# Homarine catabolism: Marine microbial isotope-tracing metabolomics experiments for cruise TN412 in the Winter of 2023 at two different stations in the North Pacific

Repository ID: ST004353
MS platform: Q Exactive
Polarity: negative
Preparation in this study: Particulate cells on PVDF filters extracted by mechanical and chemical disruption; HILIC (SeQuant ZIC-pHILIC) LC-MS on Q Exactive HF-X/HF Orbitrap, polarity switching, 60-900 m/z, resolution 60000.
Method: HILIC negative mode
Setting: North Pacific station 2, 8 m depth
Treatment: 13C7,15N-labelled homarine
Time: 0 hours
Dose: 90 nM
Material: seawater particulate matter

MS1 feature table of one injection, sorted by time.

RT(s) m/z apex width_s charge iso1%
674 184.007 1.3e5 52 - -
674 117.018 1.2e5 25 - -
674 112.998 1.0e5 50 - -
674 63.991 5.2e4 20 - -
675 148.863 2.7e5 46 - -
675 114.919 2.7e5 46 1 15
675 286.107 2.5e5 8 1 12
675 112.985 1.0e5 11 - -
675 118.050 7.8e4 9 - -
675 158.055 4.4e4 9 - -
675 195.044 4.3e4 7 - -
676 186.882 1.3e5 4 - -
676 156.911 8.5e4 7 - -
676 172.028 7.6e4 7 - -
676 158.908 6.9e4 8 - -
676 136.880 6.0e4 23 - -
676 182.047 4.0e4 6 - -
677 206.846 2.0e5 4 - -
677 108.936 1.8e5 8 - -
677 188.879 1.5e5 5 - -
677 208.843 1.2e5 4 - -
677 170.913 1.1e5 8 - -
677 168.916 1.1e5 7 - -
677 214.859 8.9e4 4 - -
677 190.877 8.4e4 5 - -
677 123.019 6.4e4 7 - -
677 74.961 6.4e4 8 - -
677 184.894 5.5e4 4 - -
677 216.856 4.7e4 5 - -
677 98.973 4.5e4 11 - -
677 162.842 4.4e4 6 - -
677 186.891 4.0e4 5 - -
677 164.839 4.0e4 7 - -
678 80.964 2.8e5 5 - -
678 88.003 9.8e4 43 - -
678 213.089 6.7e4 6 - -
678 96.953 4.7e4 9 - -
679 150.950 1.6e5 6 - -
679 152.947 8.8e4 7 - -
679 312.131 8.3e4 6 - -
679 166.927 8.3e4 5 - -
679 136.891 7.5e4 14 - -
679 160.841 5.5e4 5 - -
679 197.808 5.5e4 9 - -
679 93.028 4.8e4 16 - -
679 172.070 3.9e4 10 - -
680 81.045 3.5e5 8 - -
680 168.836 3.3e5 8 - -
680 172.829 2.9e5 10 - -
680 174.828 1.2e5 7 - -
680 190.943 6.1e4 4 - -
680 208.940 5.6e4 7 - -
682 95.979 1.2e5 10 - -
683 214.081 7.0e4 10 - -
684 149.054 5.2e4 15 - -
684 230.105 4.7e4 20 - -
684 176.057 4.0e4 15 - -
685 85.028 1.4e5 15 - -
686 129.018 3.8e5 9 - -
686 95.024 3.3e5 20 - -
686 96.911 5.4e4 12 - -
686 119.035 4.8e4 17 - -
686 93.045 4.7e4 16 - -
686 232.084 4.3e4 9 - -
687 61.017 2.8e5 4 - -
687 213.089 6.8e4 7 - -
687 208.950 4.2e4 21 - -
688 122.035 4.3e5 26 - -
688 121.040 1.9e5 24 - -
688 172.051 5.1e4 25 - -
688 147.055 5.0e4 17 - -
688 135.019 4.9e4 11 - -
688 241.085 4.2e4 33 - -
688 187.073 4.2e4 10 - -
688 197.083 4.1e4 14 - -
688 211.082 3.9e4 12 - -
689 80.964 4.2e5 11 - -
689 115.039 1.1e5 13 - -
689 121.059 5.2e4 17 - -
689 242.105 4.0e4 41 - -
690 76.990 4.1e5 15 - -
690 243.099 1.6e5 11 - -
690 112.039 4.8e4 13 - -
690 64.005 4.2e4 13 - -
690 211.912 4.0e4 12 - -
691 95.975 1.3e5 26 - -
691 283.265 9.5e4 28 - -
691 330.061 4.3e4 12 - -
693 61.001 3.5e5 12 - -
693 166.054 2.9e5 138 - -
693 214.081 9.6e4 25 - -
693 125.005 4.7e4 7 - -
694 88.039 1.6e5 11 - -
694 79.956 1.3e5 12 - -
695 163.987 5.6e4 10 - -
696 117.019 9.8e4 21 - -
696 154.061 7.5e4 22 - -
696 165.040 5.6e4 22 - -
696 232.084 4.3e4 10 - -
698 171.006 3.8e5 11 - -
698 318.096 2.7e5 10 - -
698 249.970 6.6e4 56 - -
698 237.002 5.6e4 13 - -
699 197.022 1.3e5 10 - -
699 151.039 4.9e4 45 - -
700 256.096 1.0e5 11 - -
700 78.958 7.8e4 10 - -
700 194.905 4.3e4 23 - -
700 177.041 4.2e4 29 - -
700 118.004 4.0e4 11 - -
700 141.030 4.0e4 8 - -
701 91.021 1.6e5 83 - -
701 208.934 1.3e5 9 - -
701 114.019 1.1e5 35 - -
702 95.979 3.7e5 19 1 14
702 154.947 1.9e5 10 - -
702 111.019 1.5e5 40 - -
702 61.027 7.1e4 37 - -
702 96.976 2.3e5 22 - -
702 134.960 2.2e5 20 1 17
702 77.968 6.2e4 19 - -
702 170.047 5.1e4 32 - -
702 210.931 4.6e4 5 - -
702 173.957 4.2e4 9 - -
702 255.100 4.1e4 11 - -
703 172.957 3.7e5 14 - -
703 71.013 3.4e5 11 - -
703 78.966 5.9e4 20 - -
703 94.963 5.0e4 13 - -
704 178.036 4.4e4 8 - -
704 150.937 4.1e4 15 - -
705 101.023 9.7e4 18 - -
705 321.050 6.2e4 12 - -
705 136.957 4.1e4 23 - -
705 222.930 4.0e4 10 - -
705 85.003 4.0e4 8 - -
706 61.017 1.8e5 6 - -
706 61.036 5.7e4 21 - -
707 100.985 1.1e5 80 - -
709 135.982 3.9e4 13 - -
710 211.037 1.4e5 11 - -
710 138.032 6.7e4 6 - -
711 92.013 4.2e4 11 - -
712 61.001 2.2e5 5 - -
712 61.027 7.2e4 31 - -
712 197.083 4.7e4 4 - -
713 170.996 5.2e4 28 - -
713 96.044 4.6e4 23 - -
713 94.913 4.4e4 30 - -
714 280.104 7.5e4 13 - -
714 145.061 2.0e5 11 - -
715 129.030 4.9e4 18 - -
716 89.013 1.9e5 49 - -
716 108.044 5.1e4 14 - -
716 131.060 4.6e4 10 - -
716 134.054 4.1e4 28 - -
717 122.035 4.4e5 20 - -
717 123.055 3.9e5 54 - -
717 267.072 3.6e5 10 1 15
717 117.020 1.1e5 30 - -
717 156.000 7.2e4 60 - -
717 167.057 5.2e4 20 - -
717 146.046 4.8e4 29 - -
717 215.094 4.2e4 29 - -
718 331.115 8.2e4 8 - -
718 68.024 4.3e4 11 - -
721 131.045 1.0e5 8 - -
721 214.081 7.0e4 18 - -
721 123.030 5.6e4 23 - -
721 61.008 4.2e4 14 - -
722 208.950 5.7e4 36 - -
723 117.091 5.2e4 29 - -
723 211.912 4.1e4 10 - -
724 109.051 4.3e4 20 - -
724 201.089 4.1e4 18 - -
726 61.017 2.4e5 8 - -
726 87.019 4.7e4 74 - -
727 61.036 5.6e4 16 - -
727 131.045 4.3e4 6 - -
728 101.060 1.4e5 74 - -
731 180.958 4.8e4 60 - -
731 149.082 4.2e4 28 - -
731 108.032 4.1e4 18 - -
731 141.020 4.1e4 6 - -
731 187.098 4.0e4 14 - -
732 121.029 3.9e5 17 - -
732 341.109 2.4e5 13 - -
732 101.035 5.1e4 68 - -
732 238.949 4.9e4 8 - -
732 272.925 4.2e4 10 - -
734 61.017 3.6e5 7 - -
734 88.039 4.2e4 12 - -
735 140.965 1.6e5 88 - -
735 61.002 1.6e5 6 - -
735 256.947 7.2e4 43 - -
736 137.940 5.9e4 48 - -
736 342.113 5.2e4 10 - -
736 211.912 4.4e4 8 - -
736 135.038 4.2e4 18 - -
737 116.927 1.4e5 56 - -
